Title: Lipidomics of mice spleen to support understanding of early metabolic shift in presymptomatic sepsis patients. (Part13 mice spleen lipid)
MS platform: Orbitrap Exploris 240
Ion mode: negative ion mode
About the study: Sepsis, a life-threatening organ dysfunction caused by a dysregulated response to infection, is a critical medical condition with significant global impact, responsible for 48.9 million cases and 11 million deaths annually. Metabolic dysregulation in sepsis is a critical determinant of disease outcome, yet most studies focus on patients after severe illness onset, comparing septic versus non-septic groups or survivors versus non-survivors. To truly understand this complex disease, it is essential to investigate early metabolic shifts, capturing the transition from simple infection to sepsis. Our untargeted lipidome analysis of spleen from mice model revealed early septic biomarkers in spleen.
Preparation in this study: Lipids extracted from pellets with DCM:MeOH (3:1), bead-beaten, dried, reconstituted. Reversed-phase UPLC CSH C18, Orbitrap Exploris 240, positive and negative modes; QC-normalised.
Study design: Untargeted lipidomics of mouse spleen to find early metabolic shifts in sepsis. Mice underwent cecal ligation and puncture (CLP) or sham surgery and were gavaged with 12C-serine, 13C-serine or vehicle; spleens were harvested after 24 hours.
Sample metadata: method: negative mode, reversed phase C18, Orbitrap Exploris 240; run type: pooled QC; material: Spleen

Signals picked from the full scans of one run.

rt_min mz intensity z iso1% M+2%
9.53 940.549 4.8e5 1 52 -
9.53 796.546 3.0e5 1 47 -
9.54 655.068 7.7e5 1 66 46
9.54 889.251 7.3e5 1 73 46
9.54 1044.174 4.4e5 1 99 -
9.54 1005.218 3.9e5 - - -
9.54 957.121 3.0e5 - - -
9.55 933.214 9.7e5 1 71 88
9.55 948.180 8.5e5 - - -
9.55 745.116 7.6e5 1 74 69
9.55 1025.203 5.1e5 - - -
9.55 1131.133 3.4e5 - - -
9.55 893.200 3.3e5 - - -
9.55 1011.195 3.3e5 1 72 59
9.57 1043.179 5.4e5 - - -
9.58 889.197 2.4e6 - - -
9.58 863.163 2.0e6 1 85 67
9.58 202.079 1.6e6 - - -
9.58 966.202 5.3e5 - - -
9.60 943.184 3.2e6 1 82 109
9.60 890.198 2.3e6 1 82 49
9.60 977.170 1.9e6 1 81 -
9.60 949.178 4.9e5 - - -
9.60 667.141 4.8e5 1 69 -
9.60 203.087 4.7e5 - - -
9.61 970.108 2.6e6 1 77 -
9.61 996.094 2.6e6 1 95 -
9.61 921.150 2.4e6 1 91 85
9.61 875.145 1.6e6 1 88 79
9.61 963.076 7.7e5 - - -
9.61 964.074 7.6e5 1 55 30
9.61 849.110 4.3e5 1 84 78
9.61 389.076 3.0e5 - - -
9.62 998.094 2.9e6 1 70 43
9.62 970.203 1.5e6 1 90 81
9.62 981.226 1.5e6 1 98 98
9.62 595.100 1.3e6 1 56 43
9.62 960.078 8.8e5 1 84 -
9.63 979.172 1.4e6 - - -
9.64 962.078 1.2e6 - - -
9.65 801.126 1.7e6 1 78 -
9.65 750.543 1.3e6 1 51 13
9.65 1034.071 3.1e5 1 80 -
9.66 1095.219 7.2e5 - - -
9.66 1070.114 6.7e5 1 96 108
9.66 1019.200 5.8e5 1 69 -
9.66 1051.195 3.4e5 1 78 93
9.67 1080.143 9.0e5 1 84 85
9.67 774.544 6.2e5 1 57 -
9.67 1017.202 5.2e5 1 86 -
9.70 1096.220 6.8e5 1 97 73
9.73 1257.996 3.0e5 1 75 79
9.74 766.539 1.6e6 1 51 16
9.74 599.500 7.4e5 1 43 9
9.75 788.544 2.0e6 - - -
9.75 572.481 1.4e6 1 39 34
9.75 661.369 4.6e5 1 40 64
9.76 1268.026 3.5e5 1 73 55
9.76 1247.103 3.3e5 1 101 -
9.77 650.497 8.2e5 1 37 -
9.77 671.398 4.2e5 1 54 -
9.77 493.242 3.1e5 1 29 -
9.78 743.139 1.8e6 1 74 53
9.78 789.548 1.0e6 - - -
9.78 789.144 6.2e5 1 79 75
9.79 206.973 2.9e6 - - -
9.79 1013.089 1.9e6 1 90 88
9.79 1131.133 3.7e5 1 92 81
9.80 858.526 6.7e5 1 54 -
9.80 920.496 4.5e5 1 52 -
9.80 221.025 4.1e5 - - -
9.80 1030.092 3.9e5 - - -
9.80 1034.088 3.3e5 - - -
9.81 461.116 1.6e6 1 38 26
9.81 995.075 1.0e6 - - -
9.81 877.214 8.9e5 1 89 69
9.81 507.121 6.9e5 1 41 -
9.81 1052.149 5.4e5 - - -
9.81 256.955 5.2e5 - - -
9.81 879.125 3.7e5 1 61 24
9.82 593.122 1.4e6 1 57 32
9.82 922.578 1.1e6 1 53 17
9.82 844.562 3.6e5 1 59 54
9.82 990.565 3.0e5 1 61 -
9.83 297.047 1.0e6 - - -
9.83 967.180 7.6e5 1 80 73
9.83 984.549 6.2e5 1 53 -
9.83 445.084 4.7e5 1 36 24
9.85 809.100 4.0e5 - - -
9.85 1052.536 3.0e5 - - -
9.86 807.102 2.7e6 - - -
9.86 997.076 1.2e6 - - -
9.86 1050.150 7.7e5 1 82 -
9.87 999.075 6.4e5 - - -
9.87 1031.093 3.3e5 - - -
9.88 992.073 1.7e6 1 85 83
9.88 984.042 1.4e6 1 69 -
9.88 982.044 1.2e6 1 88 -
9.88 1040.121 1.2e6 1 73 78
9.88 1056.043 1.2e6 1 91 103
9.88 988.045 8.4e5 - - -
9.88 987.046 7.1e5 - - -
9.88 1051.010 5.5e5 - - -
9.88 1007.105 5.4e5 - - -
9.88 1066.073 4.1e5 1 94 99
9.89 808.102 1.0e6 - - -
9.90 1037.120 1.1e6 1 96 82
9.90 977.151 1.1e6 1 84 69
9.91 963.119 1.7e6 1 80 77
9.91 898.577 3.3e5 1 57 -
9.92 1026.162 3.1e6 1 99 59
9.92 1048.012 1.4e6 1 78 61
9.92 880.606 1.1e6 1 57 19
9.92 1046.013 1.0e6 1 88 -
9.92 986.044 9.6e5 - - -
9.92 989.046 5.0e5 1 72 37
9.93 966.109 9.8e5 - - -
9.94 1139.154 7.6e5 1 101 96
9.94 956.122 5.2e5 - - -
9.94 1088.151 5.1e5 1 98 97
9.94 1037.982 3.5e5 1 79 67
9.95 1063.135 4.7e5 1 85 66
9.95 1061.137 3.9e5 1 103 -
9.95 1113.135 3.8e5 - - -
9.95 1077.162 3.0e5 1 40 -
9.96 690.508 4.9e5 1 37 -
9.96 976.133 4.1e5 - - -
9.99 967.107 7.1e5 - - -
10.00 968.102 8.1e5 1 62 49
10.00 947.178 5.8e5 1 83 -
10.01 958.070 4.8e5 1 63 58
10.01 793.554 4.5e5 - - -
10.01 956.072 3.4e5 1 72 -
10.03 219.845 6.0e5 - - -
10.03 221.842 4.1e5 - - -
10.03 736.528 3.0e5 - - -
10.06 1082.121 2.4e6 1 96 89
10.06 1032.090 5.7e5 1 71 -
10.06 1088.124 4.4e5 - - -
10.06 207.837 4.4e5 - - -
10.06 1044.119 4.2e5 1 61 41
10.06 215.868 4.0e5 - - -
10.06 205.840 3.7e5 - - -
10.06 239.949 3.4e5 - - -
10.06 225.897 3.3e5 - - -
10.06 1008.118 3.1e5 - - -
10.10 1097.198 1.8e6 1 87 81
10.11 1021.183 2.7e6 1 69 50
10.11 1019.182 1.9e6 1 102 -
10.11 1053.167 1.0e6 1 94 90
10.12 743.139 2.5e6 1 70 -
10.12 1046.200 9.0e5 1 82 75
10.13 748.528 8.0e5 1 50 -
10.13 746.137 6.6e5 - - -
10.14 998.094 5.4e5 1 68 43
10.14 1006.121 5.2e5 - - -
10.14 996.094 4.5e5 - - -
10.15 1072.094 1.7e6 1 94 105
10.16 983.205 2.1e6 1 93 89
10.16 1130.031 5.1e5 - - -
10.16 1077.091 4.9e5 1 49 26
10.16 943.185 4.1e5 1 78 105
10.16 766.539 3.1e5 1 45 -
10.17 1091.061 7.9e5 - - -
10.17 907.208 4.0e5 - - -
10.18 1100.089 1.2e6 1 92 -
10.18 1029.191 9.2e5 - - -
10.18 1079.189 8.2e5 - - -
10.18 1126.036 4.2e5 1 93 -
10.18 1011.151 3.5e5 - - -
10.19 595.101 2.0e6 1 54 41
10.19 1102.087 1.4e6 1 64 51
10.19 1003.170 1.4e6 1 66 48
10.19 1138.063 1.0e6 1 85 67
10.19 1030.187 9.7e5 1 57 35
10.19 818.158 7.5e5 - - -
10.19 1136.065 7.1e5 1 107 -
10.19 819.157 6.5e5 1 46 -
10.19 727.107 4.0e5 1 66 -
10.19 1131.030 3.0e5 - - -
10.21 1007.166 2.7e6 1 82 79
10.21 804.106 2.6e6 - - -
10.21 805.104 2.2e6 1 53 26
10.21 1036.117 1.1e6 - - -
10.21 1092.058 1.1e6 1 90 68
10.21 1001.172 1.1e6 1 100 -
10.21 1038.117 1.0e6 1 63 -
10.21 1013.202 8.6e5 1 60 32
10.21 1090.059 7.5e5 - - -
10.21 1081.188 7.2e5 1 65 35
10.21 1128.035 7.0e5 1 75 -
10.21 1141.062 4.4e5 - - -
10.22 1127.167 7.5e5 1 86 83
10.22 921.150 6.2e5 1 81 69
10.22 724.528 4.2e5 1 48 -
10.23 820.562 3.1e5 - - -
10.24 1037.118 1.1e6 - - -
10.24 1080.196 6.7e5 - - -
10.24 1006.171 3.0e5 - - -
10.25 898.578 8.0e5 1 56 -
10.25 960.549 4.3e5 1 51 -
10.29 716.523 2.0e6 1 45 13
10.29 1142.154 4.1e5 1 67 -
10.30 1063.136 7.9e5 - - -
10.30 1065.135 4.2e5 - - -
10.31 935.111 8.8e5 - - -
10.31 856.606 8.2e5 1 50 16
10.32 953.122 2.1e6 1 90 89
10.32 1208.059 8.2e5 1 70 50
10.32 1187.134 6.9e5 1 91 99
10.32 1206.060 6.2e5 1 97 -
10.32 1113.139 3.1e5 - - -
10.34 1198.029 1.4e6 1 84 60
10.34 1196.031 9.3e5 1 86 -
10.34 1089.160 6.9e5 1 95 58
10.34 1139.153 6.8e5 1 94 94
10.34 1061.138 6.5e5 1 86 -
10.34 1064.137 5.4e5 - - -
10.34 1188.000 4.0e5 1 93 76
10.34 1153.030 3.5e5 1 82 -
10.37 936.111 1.3e6 1 86 74
10.37 928.080 1.1e6 1 65 53
10.37 916.053 3.1e5 1 66 104
10.38 917.186 1.3e6 1 79 58
10.38 926.081 9.7e5 1 76 -
10.38 986.045 3.0e5 1 72 -
10.39 1006.123 8.6e5 1 81 76
10.39 977.168 4.7e5 1 95 104
10.39 242.943 4.5e5 - - -
10.39 988.044 3.7e5 1 77 53
10.39 922.080 3.0e5 1 66 89
10.40 996.085 8.1e5 1 81 92
10.40 903.152 3.9e5 1 77 57
10.41 945.182 5.1e5 1 59 -
10.42 944.184 5.0e5 - - -
10.42 972.204 3.5e5 - - -
10.43 304.914 9.6e5 - - -
10.43 774.544 3.5e5 - - -
10.43 971.202 3.4e5 - - -
10.43 440.889 3.4e5 - - -
10.44 736.528 7.2e5 1 55 -
10.44 943.185 4.4e5 - - -
10.45 1011.201 1.3e6 1 96 -
10.45 1144.083 6.8e5 - - -
10.45 995.078 5.2e5 - - -
10.47 727.107 3.2e6 1 74 -
10.47 875.145 1.5e6 - - -
10.47 507.121 1.1e6 1 41 40
10.47 889.196 1.1e6 - - -
10.47 1131.125 4.9e5 - - -
10.47 1133.129 4.4e5 - - -
10.48 890.197 1.1e6 1 87 48
10.48 789.144 1.0e6 - - -
10.48 791.142 5.8e5 - - -
10.48 1101.213 5.4e5 - - -
10.48 1129.110 4.6e5 1 89 -
10.48 1091.122 4.5e5 - - -
10.48 288.936 4.1e5 - - -
10.48 1175.156 4.0e5 - - -
10.48 372.901 3.6e5 - - -
10.49 461.116 3.1e6 1 39 24
10.49 1145.087 6.3e5 - - -
10.49 762.565 5.3e5 - - -
10.49 201.071 4.8e5 - - -
10.50 1013.200 1.3e6 - - -
10.50 1166.121 7.9e5 - - -
10.50 1142.085 6.4e5 1 104 -
10.50 1140.087 4.7e5 1 77 -
10.50 1015.087 3.0e5 - - -
10.51 1079.170 7.0e5 1 91 101
10.51 672.099 4.8e5 1 52 -
10.51 913.203 4.0e5 - - -
10.51 1109.176 3.8e5 - - -
10.51 1013.090 3.2e5 - - -
10.51 789.612 3.0e5 - - -
10.51 1252.068 3.0e5 1 113 -
10.52 1025.395 2.1e6 - - -
10.52 298.046 2.0e6 - - -
10.52 1055.246 1.3e6 - - -
10.52 1026.439 8.5e5 - - -
10.52 203.082 8.4e5 - - -
10.52 1025.437 7.3e5 - - -
10.52 1043.174 6.7e5 1 82 -
10.52 1132.129 6.4e5 - - -
10.52 315.058 4.0e5 - - -
10.52 851.511 3.5e5 - - -
10.52 243.053 3.4e5 - - -
10.53 299.044 1.3e6 - - -
10.53 803.195 1.0e6 - - -
10.53 804.197 8.5e5 1 71 43
10.53 729.177 7.9e5 1 70 -
10.53 1164.122 7.2e5 - - -
10.53 671.099 6.3e5 - - -
10.53 256.568 5.9e5 - - -
10.53 1168.119 4.2e5 - - -
10.53 227.493 4.2e5 - - -
10.53 903.517 3.9e5 - - -
10.53 1026.471 3.7e5 - - -
10.54 790.145 7.6e5 - - -
10.54 1062.230 6.7e5 - - -
10.54 1147.090 6.2e5 - - -
10.54 256.817 5.4e5 - - -
10.54 1069.145 4.7e5 1 87 -
10.54 1145.198 4.3e5 - - -
10.54 391.091 4.1e5 - - -
10.54 1123.140 3.8e5 - - -
10.54 1108.175 3.3e5 - - -
10.55 203.087 2.2e6 - - -
10.55 1027.141 1.7e6 - - -
10.55 1059.232 7.8e5 1 89 -
10.55 203.074 7.6e5 - - -
10.55 1056.246 6.5e5 1 53 -
10.55 1030.142 5.3e5 - - -
10.55 256.318 4.8e5 - - -
10.55 1018.154 3.8e5 - - -
10.55 898.502 3.6e5 - - -
10.55 743.183 3.3e5 - - -
10.56 1093.239 3.1e6 1 91 -
10.56 1167.121 6.1e5 - - -
10.56 1048.237 4.6e5 - - -
10.56 257.067 3.9e5 - - -
10.57 896.496 1.7e6 - - -
10.57 1050.252 9.6e5 - - -
10.57 1034.245 8.0e5 - - -
10.57 1137.247 6.6e5 1 80 86
10.57 317.072 6.4e5 - - -
10.57 1086.250 4.4e5 1 95 104
10.57 767.588 4.1e5 - - -
10.57 824.497 3.5e5 - - -
10.59 951.142 1.1e6 1 69 -
10.59 1061.230 6.8e5 - - -
10.59 965.488 6.3e5 - - -
10.59 1032.470 5.9e5 - - -
10.59 1174.151 4.8e5 - - -
10.59 952.233 4.4e5 - - -
10.59 1007.242 3.5e5 - - -
10.60 834.526 2.5e6 1 49 19
10.60 1047.239 1.0e6 - - -
10.60 902.513 7.1e5 - - -
10.60 1165.123 6.3e5 - - -
10.60 1045.173 5.6e5 1 80 -
10.60 864.506 4.6e5 - - -
10.60 953.231 4.3e5 - - -
10.60 1063.230 4.0e5 - - -
10.60 1006.245 3.3e5 - - -
10.60 227.496 3.1e5 - - -
10.61 897.500 8.9e5 - - -
10.61 731.176 4.4e5 - - -
10.62 1026.145 1.5e6 - - -
10.62 742.539 1.3e6 1 51 -
10.62 964.483 7.9e5 - - -
10.63 1176.171 4.7e5 - - -
10.63 505.051 3.1e5 - - -
10.64 801.126 7.4e5 1 61 -
10.64 891.177 6.9e5 - - -
10.64 951.232 5.2e5 - - -
10.64 877.214 4.0e5 - - -
10.64 1072.157 3.9e5 1 104 -
10.64 1027.437 3.5e5 - - -
10.64 936.112 3.4e5 - - -
10.64 1069.143 3.0e5 1 86 -
10.65 1126.169 2.3e6 1 59 -
10.65 641.107 1.5e6 1 55 50
10.65 594.123 4.0e5 - - -
10.65 1140.237 3.9e5 1 46 -
10.66 1030.168 5.3e5 - - -
10.67 1175.167 4.9e5 - - -
10.67 945.181 4.0e5 - - -
10.68 1177.173 5.2e5 1 60 43
10.69 1124.170 2.5e6 1 91 -
10.71 792.553 2.3e6 1 53 17
10.71 1120.136 6.0e5 - - -
10.73 803.104 1.5e6 1 78 64
10.74 1011.200 2.2e6 1 96 93
10.74 1082.181 3.1e5 - - -
10.75 1118.137 2.4e6 1 52 -
10.75 875.145 2.1e6 1 87 84
10.76 1128.175 6.8e5 1 64 35
10.76 1079.188 4.0e5 - - -
10.76 840.612 3.7e5 1 53 26
10.76 1001.171 3.1e5 1 85 -
10.78 1003.168 4.3e5 1 66 -
10.78 1140.079 3.8e5 - - -
10.79 1146.089 5.2e5 - - -
10.79 1148.092 3.7e5 1 63 -
10.82 1138.063 4.9e5 1 71 -
10.82 1136.064 3.6e5 1 91 -
10.96 892.177 6.6e5 - - -
10.96 988.046 6.2e5 1 68 52
10.96 996.077 5.1e5 1 88 103
10.96 977.152 5.0e5 1 91 72
10.96 986.049 4.8e5 1 89 -
10.96 802.127 3.9e5 1 80 -
10.97 746.137 4.6e5 1 48 21
10.98 764.581 2.1e6 1 46 -
10.99 891.176 7.7e5 - - -
10.99 801.126 6.0e5 - - -
11.01 810.527 4.6e5 1 51 13
11.02 1131.132 9.4e5 1 102 96
11.02 856.606 7.5e5 1 55 16
